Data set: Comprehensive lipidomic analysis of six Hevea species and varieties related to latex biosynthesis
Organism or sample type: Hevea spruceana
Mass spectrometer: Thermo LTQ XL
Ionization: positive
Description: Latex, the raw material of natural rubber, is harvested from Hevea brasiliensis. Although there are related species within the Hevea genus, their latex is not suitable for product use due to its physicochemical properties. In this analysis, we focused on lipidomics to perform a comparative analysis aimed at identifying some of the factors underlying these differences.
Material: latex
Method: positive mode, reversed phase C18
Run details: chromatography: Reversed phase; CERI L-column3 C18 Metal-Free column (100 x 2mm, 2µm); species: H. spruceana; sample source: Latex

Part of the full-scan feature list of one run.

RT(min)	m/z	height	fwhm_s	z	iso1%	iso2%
24.43	219.2	4.8e3	73	-	-	-
24.50	639.2	5.1e3	73	-	-	-
24.56	1205.9	9.5e3	16	1	88	-
24.56	780.6	6.8e3	20	-	-	-
24.56	503.1	6.2e3	96	-	-	-
24.56	249.1	4.6e3	77	-	-	-
24.70	481.4	6.9e3	12	-	-	-
24.70	205.2	6.9e3	36	-	-	-
24.70	915.8	6.3e3	32	-	-	-
24.70	271.2	5.7e3	40	-	-	-
24.77	1017.8	7.5e3	20	1	94	-
24.77	281.1	4.7e3	61	-	-	-
24.83	333.2	3.5e3	32	-	-	-
24.90	787.6	7.9e3	32	-	-	-
24.90	737.2	5.2e3	89	-	-	-
24.90	487.3	3.8e3	40	-	-	-
24.97	848.7	8.8e3	24	-	-	-
24.97	874.7	5.7e3	24	-	-	-
24.97	879.7	5.5e3	20	-	-	-
24.97	821.7	4.3e3	20	-	-	-
24.97	885.3	4.0e3	24	-	-	-
24.97	836.3	3.5e3	24	-	-	-
24.97	908.7	2.9e3	20	-	-	-
25.04	513.5	9.2e3	28	-	-	-
25.04	914.8	8.9e3	20	-	-	-
25.04	1104.9	8.0e3	20	-	-	-
25.04	503.1	7.2e3	77	1	52	-
25.04	705.6	6.6e3	20	-	-	-
25.04	687.2	5.9e3	85	-	-	-
25.04	763.3	5.9e3	20	-	-	-
25.04	902.8	5.1e3	32	-	-	-
25.04	767.3	4.3e3	53	-	-	-
25.04	297.1	4.1e3	61	-	-	-
25.04	355.3	4.1e3	49	-	-	-
25.04	231.2	3.1e3	93	-	-	-
25.10	485.4	8.8e3	24	-	-	-
25.10	1025.3	4.5e3	53	-	-	-
25.10	1118.3	3.8e3	24	-	-	-
25.10	700.6	3.0e3	40	-	-	-
25.24	1067.8	3.3e3	28	-	-	-
